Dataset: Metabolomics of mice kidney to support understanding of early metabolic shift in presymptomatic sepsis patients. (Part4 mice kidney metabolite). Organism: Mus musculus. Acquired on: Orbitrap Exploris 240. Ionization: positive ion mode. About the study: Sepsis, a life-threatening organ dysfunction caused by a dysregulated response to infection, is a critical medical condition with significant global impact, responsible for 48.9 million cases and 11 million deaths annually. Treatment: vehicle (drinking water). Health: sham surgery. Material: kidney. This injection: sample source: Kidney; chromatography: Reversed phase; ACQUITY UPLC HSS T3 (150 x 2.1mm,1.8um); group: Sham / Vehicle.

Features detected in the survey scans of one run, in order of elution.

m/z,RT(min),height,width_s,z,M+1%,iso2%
233.113,4.80,5.3e5,3,-,-,-
303.145,4.80,5.3e5,3,1,18,-
246.134,4.80,3.1e5,5,1,10,-
427.230,4.80,2.7e5,3,-,-,-
388.173,4.81,7.2e5,3,-,-,-
339.059,4.81,5.1e5,3,-,-,-
359.240,4.81,4.6e5,3,-,-,-
488.265,4.81,4.1e5,3,-,-,-
276.155,4.81,2.6e5,3,-,-,-
137.046,4.82,6.6e5,15,1,6,-
397.124,4.82,6.1e5,3,-,-,-
229.155,4.82,4.3e5,3,-,-,-
118.086,4.83,9.3e5,19,-,-,-
410.216,4.83,3.3e5,2,-,-,-
236.128,4.83,3.0e5,8,-,-,-
156.138,4.85,4.5e5,3,-,-,-
404.250,4.85,2.6e5,3,-,-,-
260.149,4.86,2.4e6,3,1,12,-
215.103,4.86,8.1e5,4,-,-,-
417.246,4.86,5.7e5,3,-,-,-
311.124,4.86,4.2e5,3,-,-,-
388.219,4.86,3.8e5,3,-,-,-
416.262,4.86,2.7e5,3,1,19,-
252.159,4.87,9.5e5,6,1,14,-
359.265,4.87,6.8e5,3,-,-,-
205.118,4.88,1.2e6,3,-,-,-
306.166,4.88,9.6e5,3,-,-,-
345.213,4.88,4.0e5,3,-,-,-
232.124,4.88,3.6e5,3,-,-,-
288.156,4.88,3.4e5,3,-,-,-
463.241,4.88,2.5e5,3,-,-,-
415.195,4.89,3.0e5,4,-,-,-
196.097,4.91,2.3e6,3,1,10,-
293.675,4.91,3.7e5,3,-,-,-
618.285,4.91,2.5e5,3,-,-,-
359.240,4.92,7.1e5,3,-,-,-
261.145,4.93,1.9e6,3,1,10,-
164.057,4.93,8.7e5,3,-,-,-
165.041,4.93,8.4e5,3,-,-,-
388.238,4.93,7.5e5,3,2,44,-
222.656,4.93,5.3e5,3,2,21,-
259.161,4.93,3.8e5,3,3,39,-
153.066,4.94,2.6e6,3,-,-,-
154.050,4.94,9.7e5,3,-,-,-
251.064,4.94,6.7e5,3,-,-,-
175.048,4.94,5.2e5,3,-,-,-
260.197,4.94,3.4e5,3,-,-,-
121.051,4.94,3.3e5,3,-,-,-
113.035,4.94,3.0e5,3,-,-,-
168.066,4.94,2.9e5,3,-,-,-
262.165,4.95,1.6e6,3,-,-,-
253.118,4.95,7.5e5,3,-,-,-
411.272,4.95,6.3e5,3,1,19,-
206.139,4.95,4.9e5,3,-,-,-
197.626,4.95,3.7e5,3,-,-,-
460.702,4.95,3.5e5,3,2,46,-
238.144,4.95,3.0e5,14,-,-,-
278.125,4.95,2.8e5,3,-,-,-
398.203,4.95,2.5e5,3,-,-,-
430.241,4.95,2.4e5,3,-,-,-
112.050,4.96,4.7e5,4,-,-,-
389.203,4.96,3.3e5,3,-,-,-
264.144,4.97,8.9e5,6,1,12,-
246.134,4.97,4.8e5,6,1,12,-
292.133,4.97,3.9e5,4,-,-,-
231.134,4.97,3.0e5,3,-,-,-
482.236,4.99,5.4e5,3,1,24,-
384.704,4.99,4.8e5,3,2,37,-
131.070,4.99,2.5e5,4,-,-,-
385.129,5.00,9.7e5,3,-,-,-
239.103,5.00,8.8e5,3,-,-,-
417.246,5.00,4.4e5,3,-,-,-
358.214,5.00,2.8e5,3,-,-,-
244.129,5.00,2.7e5,4,-,-,-
410.167,5.00,2.4e5,3,-,-,-
222.112,5.01,9.8e5,17,-,-,-
80.049,5.01,7.2e5,8,-,-,-
467.267,5.01,6.5e5,3,2,40,-
290.171,5.01,6.2e5,3,-,-,-
225.121,5.01,5.6e5,3,-,-,-
246.206,5.01,3.0e5,3,-,-,-
498.256,5.02,2.4e6,3,1,25,-
246.145,5.02,5.3e5,3,-,-,-
70.065,5.02,4.1e5,3,-,-,-
490.287,5.02,2.8e5,3,3,63,-
97.076,5.02,2.6e5,19,-,-,-
322.216,5.02,2.4e5,2,-,-,-
432.209,5.03,3.1e5,3,-,-,-
271.500,5.03,3.1e5,3,-,-,-
406.746,5.03,3.0e5,3,2,51,-
436.272,5.03,2.6e5,3,-,-,-
387.272,5.04,1.1e6,3,1,15,-
257.113,5.04,1.0e6,4,1,11,-
632.842,5.04,7.0e5,3,2,80,-
359.265,5.04,4.4e5,3,-,-,-
422.230,5.04,4.2e5,3,3,70,-
556.284,5.04,4.0e5,2,-,-,-
326.182,5.04,3.0e5,3,-,-,-
307.044,5.05,1.3e6,4,1,12,10
370.209,5.05,1.2e6,3,1,15,-
